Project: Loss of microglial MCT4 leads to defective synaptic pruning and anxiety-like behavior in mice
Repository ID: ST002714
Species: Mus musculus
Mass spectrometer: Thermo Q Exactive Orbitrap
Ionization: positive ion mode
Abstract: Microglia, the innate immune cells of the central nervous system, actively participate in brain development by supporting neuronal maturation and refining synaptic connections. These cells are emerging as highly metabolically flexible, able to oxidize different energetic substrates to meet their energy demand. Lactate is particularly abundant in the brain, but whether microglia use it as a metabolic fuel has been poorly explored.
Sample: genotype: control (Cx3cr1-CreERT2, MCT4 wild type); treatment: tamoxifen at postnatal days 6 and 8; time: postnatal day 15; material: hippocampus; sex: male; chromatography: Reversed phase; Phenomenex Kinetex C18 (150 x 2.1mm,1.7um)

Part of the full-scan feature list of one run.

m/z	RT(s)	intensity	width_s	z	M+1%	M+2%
182.962	64	4.1e4	9	-	-	-
227.201	64	4.3e4	15	-	-	-
132.066	64	3.2e4	4	-	-	-
113.968	64	1.2e5	16	-	-	-
143.981	64	4.1e4	8	-	-	-
155.070	64	4.0e4	4	-	-	-
179.991	64	3.9e4	3	-	-	-
129.066	64	3.2e4	3	-	-	-
181.123	64	3.2e4	3	-	-	-
183.138	64	3.0e4	2	-	-	-
209.154	64	2.8e4	2	-	-	-
101.509	65	5.0e4	44	-	-	-
88.525	65	2.7e4	2	-	-	-
115.979	66	4.2e4	11	-	-	-
154.984	66	1.7e5	7	-	-	-
113.960	66	1.5e5	16	-	-	-
182.978	66	1.1e5	9	-	-	-
111.023	66	6.8e4	2	-	-	-
177.980	66	5.4e4	16	-	-	-
139.048	66	5.1e4	15	-	-	-
168.964	66	4.8e4	3	-	-	-
184.990	66	3.9e4	7	-	-	-
123.117	66	3.8e4	8	-	-	-
201.029	66	3.7e4	3	-	-	-
204.967	66	3.7e4	3	-	-	-
144.066	66	3.4e4	5	-	-	-
183.986	67	1.0e5	3	-	-	-
180.471	67	7.2e4	20	-	-	-
83.536	67	7.1e4	16	-	-	-
87.055	67	3.5e4	4	-	-	-
112.520	67	4.9e4	7	-	-	-
130.492	67	4.2e4	4	-	-	-
326.920	67	4.2e4	16	-	-	-
138.991	67	2.9e4	2	-	-	-
192.540	68	4.5e4	4	-	-	-
344.059	68	4.3e4	3	-	-	-
113.000	68	4.3e4	9	-	-	-
126.537	68	4.0e4	6	-	-	-
236.995	68	3.8e4	3	-	-	-
141.965	68	3.5e4	5	-	-	-
300.920	68	3.3e4	2	-	-	-
264.990	68	4.5e4	19	-	-	-
189.477	68	4.4e4	11	-	-	-
151.938	68	3.8e4	2	-	-	-
70.065	68	3.5e4	7	-	-	-
194.118	68	4.4e5	3	1	12	-
68.993	68	3.3e5	4	-	-	-
94.546	69	9.2e4	9	-	-	-
112.021	69	6.9e4	10	-	-	-
160.076	69	6.7e4	4	-	-	-
103.532	69	4.9e4	4	-	-	-
164.136	69	3.9e4	10	-	-	-
182.996	69	3.9e4	5	-	-	-
209.974	69	3.7e4	7	-	-	-
247.943	69	1.3e5	36	-	-	-
182.977	69	1.2e5	5	-	-	-
188.458	69	1.1e5	11	-	-	-
103.054	69	7.2e4	18	-	-	-
245.945	69	6.6e4	23	-	-	-
115.968	69	4.8e4	45	-	-	-
168.963	69	4.1e4	15	-	-	-
206.457	69	4.0e4	3	-	-	-
223.523	69	3.7e4	1	-	-	-
97.040	69	3.5e4	6	-	-	-
242.873	69	3.1e4	4	-	-	-
104.030	70	4.6e5	18	-	-	-
163.491	70	8.9e4	16	-	-	-
131.534	70	8.7e4	10	-	-	-
154.999	70	7.6e4	17	-	-	-
260.011	70	6.7e4	13	-	-	-
124.544	70	4.9e4	5	-	-	-
104.532	70	4.7e4	15	-	-	-
137.096	70	3.3e4	5	-	-	-
196.017	70	5.8e5	11	-	-	-
90.977	70	3.4e5	9	-	-	-
208.039	70	2.7e5	9	-	-	-
171.035	70	2.7e5	18	-	-	-
126.972	70	2.4e5	53	-	-	-
82.022	70	2.2e5	16	-	-	-
193.974	70	1.6e5	9	-	-	-
220.935	70	1.6e5	12	-	-	-
123.049	70	1.5e5	17	-	-	-
185.024	70	1.3e5	20	-	-	-
261.917	70	1.3e5	9	-	-	-
130.534	70	1.2e5	16	-	-	-
95.044	70	1.0e5	9	-	-	-
323.888	70	8.6e4	23	-	-	-
339.904	70	8.6e4	8	-	-	-
154.486	70	8.5e4	11	-	-	-
73.532	70	6.2e4	49	-	-	-
118.065	70	5.9e4	14	-	-	-
112.520	70	5.4e4	2	-	-	-
200.985	70	4.6e4	5	-	-	-
179.991	70	4.5e4	24	-	-	-
141.051	70	4.3e4	10	-	-	-
119.026	70	4.2e4	9	-	-	-
103.034	70	3.3e4	3	-	-	-
148.019	70	4.6e5	45	-	-	-
68.993	70	3.7e5	2	-	-	-
90.009	70	3.3e5	30	-	-	-
